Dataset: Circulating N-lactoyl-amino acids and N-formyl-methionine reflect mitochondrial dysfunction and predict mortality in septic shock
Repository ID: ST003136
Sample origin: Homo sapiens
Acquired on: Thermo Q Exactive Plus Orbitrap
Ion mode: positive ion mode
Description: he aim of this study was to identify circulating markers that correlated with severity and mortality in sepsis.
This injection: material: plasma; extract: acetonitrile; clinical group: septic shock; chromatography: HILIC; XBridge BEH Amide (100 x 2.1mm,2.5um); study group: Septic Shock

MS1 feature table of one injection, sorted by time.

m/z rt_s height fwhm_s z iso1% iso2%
239.139 420 7.0e5 6 1 12 -
132.066 420 5.5e5 15 - - -
347.017 420 4.8e5 25 1 13 -
80.050 420 3.6e5 72 - - -
332.193 420 2.4e5 6 - - -
375.008 420 1.2e5 23 - - -
119.090 420 1.1e5 376 - - -
84.044 421 6.9e5 73 - - -
367.991 421 2.8e5 29 - - -
353.036 421 2.3e5 28 - - -
359.043 421 1.7e5 22 - - -
660.081 421 1.0e5 19 - - -
429.023 421 1.0e5 16 - - -
389.973 421 9.9e4 74 - - -
102.055 422 3.6e5 45 - - -
247.140 422 3.2e5 7 - - -
101.071 422 1.8e5 68 - - -
255.134 422 1.5e5 7 - - -
318.177 422 1.1e5 8 - - -
115.050 422 1.0e5 503 - - -
219.134 423 2.5e5 8 - - -
176.103 423 2.4e5 43 - - -
309.165 423 1.9e5 5 - - -
620.770 423 1.1e5 7 2 72 -
177.087 425 1.1e6 35 - - -
114.066 425 7.4e5 151 - - -
157.061 425 3.6e5 68 1 6 -
263.013 425 3.6e5 24 - - -
257.074 425 1.2e5 47 - - -
102.091 426 4.2e5 63 - - -
522.203 426 1.7e5 7 1 25 -
527.158 427 1.1e5 7 - - -
215.016 428 1.7e5 71 - - -
233.150 429 1.4e6 6 1 10 -
278.987 429 3.0e5 22 - - -
85.040 429 1.8e5 482 - - -
144.102 429 1.3e5 6 - - -
266.161 429 1.2e5 9 - - -
118.086 431 1.8e6 81 - - -
245.057 431 9.4e5 14 1 7 4
192.033 431 8.5e5 16 1 6 4
261.031 431 7.7e5 14 1 7 8
724.723 431 5.9e5 14 2 76 -
225.123 431 3.5e5 7 1 12 -
90.055 431 2.9e5 47 - - -
124.087 431 2.8e5 53 - - -
133.061 431 2.5e5 22 - - -
146.027 431 2.4e5 22 - - -
134.027 431 1.8e5 10 - - -
93.065 431 1.8e5 41 - - -
182.081 431 1.8e5 26 - - -
88.022 431 1.8e5 11 - - -
132.102 431 1.7e5 50 - - -
204.134 431 1.7e5 11 - - -
267.039 431 1.7e5 18 - - -
148.061 431 1.5e5 25 - - -
106.050 431 1.4e5 17 - - -
166.086 431 1.4e5 30 - - -
76.039 431 1.1e5 32 - - -
109.060 431 1.1e5 20 - - -
359.124 431 1.0e5 60 1 20 -
120.066 432 4.1e5 20 1 5 -
224.113 432 2.8e5 15 1 8 11
160.043 432 2.4e5 16 - - -
196.010 432 1.9e5 10 - - -
178.053 432 1.7e5 9 - - -
175.054 432 1.4e5 10 - - -
110.071 436 9.5e5 60 1 6 -
88.076 436 5.1e5 35 - - -
184.073 437 3.3e5 15 - - -
304.187 439 1.7e5 8 - - -
128.954 442 5.7e5 22 - - -
304.162 442 2.0e5 8 1 13 -
169.058 442 1.2e5 52 - - -
288.167 443 4.0e5 8 1 11 -
279.155 443 1.9e5 13 1 12 -
290.146 443 1.8e5 8 - - -
276.156 447 1.9e5 10 1 11 -
128.954 448 6.1e5 6 - - -
262.140 448 1.1e5 11 - - -
144.928 451 3.8e5 58 - - -
236.998 451 1.7e5 69 - - -
214.032 451 1.1e5 63 - - -
204.148 452 5.7e5 13 1 6 -
172.108 452 2.1e5 10 - - -
158.129 452 1.5e5 14 - - -
164.921 452 1.0e5 62 - - -
375.224 452 1.0e5 5 - - -
188.116 453 1.4e5 6 2 18 -
70.065 453 1.1e5 13 - - -
203.141 454 3.0e5 13 - - -
219.170 456 1.0e5 11 - - -
399.145 460 3.4e5 16 1 17 -
142.939 460 1.2e5 64 - - -
242.642 460 1.1e5 6 - - -
122.081 461 1.5e6 367 - - -
128.954 461 6.3e5 14 - - -
180.904 461 2.0e5 53 - - -
164.930 462 3.6e5 53 - - -
189.135 467 1.1e6 19 1 7 -
